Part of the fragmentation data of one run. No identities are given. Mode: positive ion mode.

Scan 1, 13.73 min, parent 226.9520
|M/Z|Relative intensity|
|-----|-----|
|225.140|0.40|
|211.119|0.33|
|208.169|0.36|
|185.111|0.58|
|184.205|0.51|
|170.154|0.42|
|169.993|0.58|
|167.183|1.00|
|158.966|0.37|
|137.134|0.25|

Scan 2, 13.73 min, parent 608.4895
|M/Z|Relative intensity|
|-----|-----|
|608.487|1.00|
|606.594|0.32|
|606.385|0.20|
|605.570|0.25|
|567.454|0.21|
|462.400|0.19|
|227.126|0.16|
|173.074|0.16|
|150.132|0.16|
|137.095|0.20|

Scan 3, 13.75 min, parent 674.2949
|M/Z|Relative intensity|
|-----|-----|
|674.296|1.00|
|672.642|0.51|
|672.517|0.26|
|671.633|0.27|
|315.073|0.25|
|314.066|0.65|
|282.096|0.40|
|229.110|0.25|
|150.128|0.51|
|135.002|0.27|

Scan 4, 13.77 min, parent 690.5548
|M/Z|Relative intensity|
|-----|-----|
|690.550|0.39|
|688.679|0.16|
|688.573|0.16|
|560.508|0.14|
|549.522|0.36|
|425.137|0.15|
|424.140|1.00|
|368.077|0.13|
|150.129|0.44|
|144.078|0.14|

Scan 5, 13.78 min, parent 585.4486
|M/Z|Relative intensity|
|-----|-----|
|585.448|1.00|
|583.493|0.63|
|583.439|0.23|
|582.895|0.19|
|582.498|0.23|
|582.411|0.27|
|543.453|0.30|
|450.980|0.22|
|315.006|0.22|
|150.129|0.26|

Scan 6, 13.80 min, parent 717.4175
|M/Z|Relative intensity|
|-----|-----|
|717.415|1.00|
|715.627|0.15|
|715.551|0.12|
|714.594|0.13|
|648.548|0.10|
|647.566|0.11|
|308.301|0.15|
|259.119|0.09|
|151.130|0.12|
|150.127|0.46|

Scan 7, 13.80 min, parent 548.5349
|M/Z|Relative intensity|
|-----|-----|
|546.500|1.00|
|546.415|0.47|
|546.368|0.66|
|545.490|0.42|
|508.211|0.31|
|479.411|0.36|
|264.267|0.32|
|168.980|0.36|
|150.131|0.41|
|134.107|0.30|

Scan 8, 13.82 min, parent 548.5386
|M/Z|Relative intensity|
|-----|-----|
|546.592|0.61|
|546.507|1.00|
|546.388|0.42|
|545.483|0.67|
|545.380|0.47|
|341.104|0.38|
|295.233|0.41|
|264.264|0.74|
|173.077|0.34|
|150.127|0.90|

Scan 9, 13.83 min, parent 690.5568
|M/Z|Relative intensity|
|-----|-----|
|688.665|0.14|
|688.581|0.17|
|688.310|0.17|
|687.590|0.15|
|549.518|0.14|
|425.145|0.14|
|424.138|1.00|
|396.142|0.15|
|184.067|0.15|
|150.128|0.64|

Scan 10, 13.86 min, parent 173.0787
|M/Z|Relative intensity|
|-----|-----|
|173.078|1.00|
|160.115|0.07|
|159.102|0.08|
|147.092|0.06|
|135.109|0.05|
|126.128|0.06|

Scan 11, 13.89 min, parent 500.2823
|M/Z|Relative intensity|
|-----|-----|
|500.281|1.00|
|498.517|0.04|
|497.574|0.08|
|497.493|0.03|
|461.338|0.05|
|311.316|0.04|
|310.311|0.16|
|226.952|0.05|
|167.992|0.03|
|158.961|0.03|

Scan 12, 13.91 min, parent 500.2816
|M/Z|Relative intensity|
|-----|-----|
|500.281|1.00|
|498.583|0.08|
|498.507|0.08|
|498.476|0.10|
|498.343|0.06|
|497.577|0.16|
|461.337|0.10|
|459.317|0.08|
|310.311|0.07|
|226.952|0.22|

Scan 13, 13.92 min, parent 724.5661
|M/Z|Relative intensity|
|-----|-----|
|724.575|0.85|
|722.662|0.22|
|722.472|0.24|
|686.434|0.24|
|685.436|0.21|
|589.540|0.32|
|588.533|1.00|
|332.292|0.22|
|151.137|0.24|
|150.129|0.77|

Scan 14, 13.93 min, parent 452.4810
|M/Z|Relative intensity|
|-----|-----|
|452.480|1.00|
|450.740|0.10|
|314.998|0.06|
|285.303|0.06|
|284.285|0.09|
|256.264|0.16|
|236.066|0.11|
|228.231|0.16|
|123.120|0.07|
|89.999|0.08|

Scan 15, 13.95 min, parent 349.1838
|M/Z|Relative intensity|
|-----|-----|
|349.183|1.00|
|347.171|0.04|
|344.893|0.05|
|290.140|0.04|
|236.140|0.04|
|216.926|0.03|
|164.139|0.05|
|135.007|0.06|

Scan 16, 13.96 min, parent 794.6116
|M/Z|Relative intensity|
|-----|-----|
|794.611|1.00|
|751.587|0.19|
|674.575|0.14|
|226.954|0.63|
|217.100|0.13|
|173.079|0.13|
|170.035|0.13|
|151.131|0.14|
|150.130|0.42|
|108.085|0.13|

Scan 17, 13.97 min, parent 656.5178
|M/Z|Relative intensity|
|-----|-----|
|654.603|0.09|
|654.556|0.10|
|653.565|0.13|
|613.449|0.09|
|612.529|0.08|
|590.536|0.16|
|589.537|0.43|
|588.533|1.00|
|151.128|0.11|
|150.128|0.69|

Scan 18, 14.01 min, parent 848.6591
|M/Z|Relative intensity|
|-----|-----|
|848.654|1.00|
|846.073|0.20|
|845.577|0.24|
|845.088|0.20|
|844.569|0.22|
|588.529|0.21|
|487.151|0.38|
|150.127|0.29|
|134.099|0.24|
|111.114|0.18|

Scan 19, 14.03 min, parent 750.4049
|M/Z|Relative intensity|
|-----|-----|
|748.542|0.13|
|747.575|0.19|
|712.377|0.19|
|711.382|0.52|
|710.383|0.56|
|709.378|1.00|
|693.338|0.14|
|217.104|0.08|
|150.128|0.15|
|136.114|0.10|

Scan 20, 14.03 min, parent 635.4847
|M/Z|Relative intensity|
|-----|-----|
|635.490|1.00|
|633.628|0.21|
|633.486|0.37|
|633.469|0.28|
|632.617|0.40|
|632.466|0.17|
|597.461|0.15|
|565.446|0.14|
|417.248|0.17|
|150.127|0.51|

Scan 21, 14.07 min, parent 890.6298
|M/Z|Relative intensity|
|-----|-----|
|888.776|0.12|
|888.686|0.09|
|887.711|0.08|
|886.695|0.07|
|845.631|0.10|
|824.654|0.18|
|823.643|0.51|
|822.641|1.00|
|588.526|0.07|
|150.127|0.08|

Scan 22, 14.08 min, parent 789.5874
|M/Z|Relative intensity|
|-----|-----|
|789.589|1.00|
|787.650|0.25|
|787.598|0.33|
|787.533|0.19|
|751.602|0.18|
|749.586|0.22|
|748.559|0.22|
|506.302|0.21|
|226.951|0.60|
|150.126|0.33|

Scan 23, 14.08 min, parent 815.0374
|M/Z|Relative intensity|
|-----|-----|
|815.035|0.33|
|812.636|0.17|
|812.550|0.13|
|812.450|0.12|
|811.545|0.17|
|748.520|0.12|
|217.106|0.12|
|184.075|0.29|
|151.128|0.12|
|150.129|1.00|

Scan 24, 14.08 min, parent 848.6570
|M/Z|Relative intensity|
|-----|-----|
|848.653|1.00|
|846.732|0.15|
|846.646|0.33|
|846.117|0.18|
|845.616|0.18|
|845.571|0.22|
|844.682|0.15|
|844.566|0.24|
|217.104|0.25|
|150.128|0.41|

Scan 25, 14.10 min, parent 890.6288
|M/Z|Relative intensity|
|-----|-----|
|890.633|0.08|
|888.710|0.11|
|887.724|0.16|
|887.680|0.13|
|886.709|0.10|
|825.653|0.15|
|824.649|0.21|
|823.644|0.45|
|822.644|1.00|
|150.127|0.24|

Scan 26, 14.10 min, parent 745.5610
|M/Z|Relative intensity|
|-----|-----|
|745.558|1.00|
|743.644|0.40|
|743.571|0.36|
|743.515|0.18|
|709.380|0.76|
|705.426|0.17|
|623.628|0.18|
|603.540|0.21|
|517.301|0.16|
|150.127|0.50|

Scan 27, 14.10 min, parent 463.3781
|M/Z|Relative intensity|
|-----|-----|
|461.446|0.41|
|461.401|0.42|
|461.329|1.00|
|460.394|0.35|
|293.203|0.34|
|270.979|0.57|
|268.211|0.38|
|242.283|0.63|
|241.194|0.33|
|195.065|0.45|

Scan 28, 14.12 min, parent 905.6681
|M/Z|Relative intensity|
|-----|-----|
|905.665|1.00|
|903.682|0.44|
|903.624|0.16|
|902.688|0.25|
|901.765|0.21|
|901.688|0.21|
|823.653|0.16|
|732.794|0.20|
|588.526|0.17|
|333.273|0.17|

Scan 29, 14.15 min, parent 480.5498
|M/Z|Relative intensity|
|-----|-----|
|480.549|1.00|
|478.444|0.57|
|439.142|0.15|
|435.300|0.15|
|409.285|0.17|
|310.306|0.24|
|256.271|0.16|
|228.273|0.17|
|139.157|0.16|
|123.114|0.15|

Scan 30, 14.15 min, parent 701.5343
|M/Z|Relative intensity|
|-----|-----|
|701.536|0.80|
|699.982|0.18|
|699.568|0.15|
|563.548|0.31|
|226.955|0.18|
|217.102|0.29|
|151.130|0.17|
|150.128|1.00|
|136.113|0.31|
|135.005|0.18|

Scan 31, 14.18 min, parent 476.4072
|M/Z|Relative intensity|
|-----|-----|
|476.411|1.00|
|474.406|0.22|
|434.999|0.17|
|434.354|0.14|
|407.326|0.14|
|271.985|0.14|
|270.978|0.58|
|136.082|0.16|
|135.002|0.33|
|116.058|0.19|

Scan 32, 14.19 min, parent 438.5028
|M/Z|Relative intensity|
|-----|-----|
|438.501|1.00|
|436.395|0.08|
|436.388|0.09|
|371.204|0.07|
|242.286|0.06|
|214.255|0.06|
|187.234|0.08|
|169.988|0.07|
|150.129|0.06|
|135.003|0.09|

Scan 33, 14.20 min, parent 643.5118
|M/Z|Relative intensity|
|-----|-----|
|643.515|0.22|
|641.578|0.07|
|641.470|0.07|
|640.581|0.11|
|600.487|0.08|
|599.479|0.14|
|588.519|0.06|
|151.131|0.18|
|150.127|1.00|
|136.112|0.07|

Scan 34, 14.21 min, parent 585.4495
|M/Z|Relative intensity|
|-----|-----|
|585.446|1.00|
|583.487|0.16|
|583.433|0.29|
|542.454|0.12|
|529.378|0.15|
|362.926|0.09|
|294.943|0.12|
|282.274|0.10|
|150.129|0.13|
|135.004|0.13|

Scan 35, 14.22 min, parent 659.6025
|M/Z|Relative intensity|
|-----|-----|
|659.602|0.53|
|657.618|0.20|
|656.615|0.18|
|616.470|0.14|
|589.537|0.11|
|589.489|0.12|
|588.532|0.18|
|164.142|0.11|
|151.129|0.17|
|150.128|1.00|

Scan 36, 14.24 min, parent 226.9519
|M/Z|Relative intensity|
|-----|-----|
|225.121|0.42|
|212.132|0.44|
|185.916|1.00|
|184.206|0.37|
|169.084|0.47|
|158.962|0.82|
|129.148|0.39|
|111.081|0.47|
|98.094|0.38|
|97.102|0.40|

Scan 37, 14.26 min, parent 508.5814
|M/Z|Relative intensity|
|-----|-----|
|508.582|1.00|
|506.568|0.09|
|506.468|0.19|
|506.372|0.07|
|505.523|0.10|
|505.442|0.14|
|469.339|0.09|
|268.286|0.07|
|172.118|0.07|
|135.003|0.11|

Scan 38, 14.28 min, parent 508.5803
|M/Z|Relative intensity|
|-----|-----|
|508.579|1.00|
|506.468|0.17|
|506.388|0.09|
|505.438|0.07|
|469.345|0.08|
|322.358|0.07|
|314.998|0.05|
|290.292|0.05|
|256.300|0.05|
|217.207|0.06|

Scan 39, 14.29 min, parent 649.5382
|M/Z|Relative intensity|
|-----|-----|
|649.535|1.00|
|647.617|0.13|
|647.567|0.14|
|647.529|0.20|
|647.480|0.16|
|646.516|0.13|
|323.261|0.17|
|270.998|0.12|
|151.131|0.22|
|150.127|0.59|

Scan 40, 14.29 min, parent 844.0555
|M/Z|Relative intensity|
|-----|-----|
|844.057|0.76|
|842.484|0.17|
|841.639|0.28|
|830.541|0.20|
|824.699|0.32|
|774.561|0.18|
|569.467|0.16|
|567.948|0.18|
|429.275|0.16|
|150.128|1.00|

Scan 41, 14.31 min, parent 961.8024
|M/Z|Relative intensity|
|-----|-----|
|961.804|1.00|
|959.790|0.39|
|959.741|0.23|
|957.740|0.24|
|823.628|0.21|
|661.535|0.19|
|420.885|0.19|
|339.284|0.24|
|226.955|0.24|
|217.108|0.22|

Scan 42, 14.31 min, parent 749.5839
|M/Z|Relative intensity|
|-----|-----|
|749.586|0.58|
|747.654|0.15|
|747.567|0.37|
|746.751|0.15|
|746.570|0.26|
|709.373|0.44|
|211.152|0.14|
|172.118|0.17|
|151.132|0.16|
|150.127|1.00|

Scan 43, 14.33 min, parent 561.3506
|M/Z|Relative intensity|
|-----|-----|
|561.349|1.00|
|559.546|0.37|
|559.506|0.79|
|559.431|0.34|
|558.560|0.62|
|374.230|0.36|
|372.231|0.34|
|311.315|0.66|
|310.310|0.88|
|150.128|0.39|

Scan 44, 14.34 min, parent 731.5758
|M/Z|Relative intensity|
|-----|-----|
|731.581|0.36|
|729.605|0.45|
|728.452|0.21|
|589.577|0.18|
|394.879|0.18|
|184.078|0.36|
|174.115|0.18|
|151.130|0.27|
|150.128|1.00|
|135.004|0.23|

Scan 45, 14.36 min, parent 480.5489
|M/Z|Relative intensity|
|-----|-----|
|480.550|1.00|
|442.147|0.04|
|361.937|0.04|
|350.962|0.04|
|256.296|0.04|
|228.264|0.04|
|217.188|0.08|
|199.179|0.24|
|156.137|0.15|
|143.118|0.04|

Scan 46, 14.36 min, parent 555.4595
|M/Z|Relative intensity|
|-----|-----|
|555.459|1.00|
|553.600|0.16|
|553.541|0.30|
|553.443|0.22|
|553.399|0.21|
|552.593|0.14|
|517.432|0.27|
|513.414|0.16|
|226.951|0.17|
|201.166|0.12|

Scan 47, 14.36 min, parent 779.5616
|M/Z|Relative intensity|
|-----|-----|
|779.557|1.00|
|777.542|0.18|
|777.524|0.27|
|776.582|0.16|
|737.636|0.18|
|497.303|0.22|
|184.073|0.20|
|151.132|0.24|
|150.128|0.57|
|146.982|0.26|

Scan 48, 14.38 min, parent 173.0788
|M/Z|Relative intensity|
|-----|-----|
|173.078|1.00|
|159.102|0.07|
|158.094|0.13|
|149.988|0.08|
|139.061|0.08|
|135.102|0.08|
|124.081|0.10|

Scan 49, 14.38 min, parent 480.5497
|M/Z|Relative intensity|
|-----|-----|
|480.549|1.00|
|478.440|0.07|
|478.336|0.10|
|477.418|0.07|
|256.306|0.05|
|242.289|0.06|
|226.952|0.05|
|217.196|0.08|
|199.180|0.08|
|133.100|0.05|

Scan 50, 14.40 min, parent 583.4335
|M/Z|Relative intensity|
|-----|-----|
|583.432|1.00|
|581.472|0.09|
|543.459|0.19|
|541.441|0.09|
|483.340|0.09|
|448.941|0.09|
|362.929|0.09|
|282.283|0.13|
|151.131|0.08|
|150.128|0.15|

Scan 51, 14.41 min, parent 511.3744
|M/Z|Relative intensity|
|-----|-----|
|511.377|0.48|
|509.583|0.89|
|509.492|0.17|
|509.452|0.15|
|508.581|1.00|
|492.478|0.16|
|472.365|0.15|
|471.352|0.12|
|226.954|0.11|
|212.113|0.14|

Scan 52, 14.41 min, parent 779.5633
|M/Z|Relative intensity|
|-----|-----|
|779.563|1.00|
|777.534|0.16|
|776.639|0.23|
|736.624|0.20|
|735.609|0.19|
|671.555|0.15|
|158.964|0.21|
|150.127|0.74|
|136.110|0.30|
|122.102|0.19|

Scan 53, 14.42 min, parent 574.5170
|M/Z|Relative intensity|
|-----|-----|
|574.518|1.00|
|572.515|0.16|
|556.463|0.07|
|531.446|0.11|
|522.469|0.07|
|507.467|0.08|
|226.959|0.07|
|185.141|0.08|
|151.130|0.10|
|150.127|0.31|

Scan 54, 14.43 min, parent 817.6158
|M/Z|Relative intensity|
|-----|-----|
|817.617|1.00|
|814.630|0.18|
|748.500|0.20|
|652.644|0.16|
|556.460|0.17|
|347.177|0.17|
|226.951|0.20|
|184.074|0.36|
|151.129|0.27|
|150.129|0.70|

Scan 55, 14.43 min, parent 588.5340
|M/Z|Relative intensity|
|-----|-----|
|588.539|1.00|
|586.526|0.39|
|586.442|0.21|
|585.522|0.20|
|585.466|0.18|
|585.400|0.14|
|545.479|0.16|
|316.206|0.15|
|190.118|0.15|
|150.129|0.36|

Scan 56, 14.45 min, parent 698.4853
|M/Z|Relative intensity|
|-----|-----|
|698.490|0.32|
|696.635|0.14|
|696.596|0.14|
|695.473|0.27|
|566.896|0.17|
|226.952|0.26|
|164.149|0.12|
|151.131|0.14|
|150.127|1.00|
|135.105|0.18|

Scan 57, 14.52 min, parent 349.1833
|M/Z|Relative intensity|
|-----|-----|
|349.184|1.00|
|322.130|0.05|
|321.141|0.03|
|226.952|0.03|
|204.087|0.05|
|200.199|0.03|
|164.143|0.15|
|150.122|0.05|
|149.022|0.06|
|135.102|0.04|

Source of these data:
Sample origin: Lactobacillus fermentum
Mass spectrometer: maXis
Material: biofilm extract
Title: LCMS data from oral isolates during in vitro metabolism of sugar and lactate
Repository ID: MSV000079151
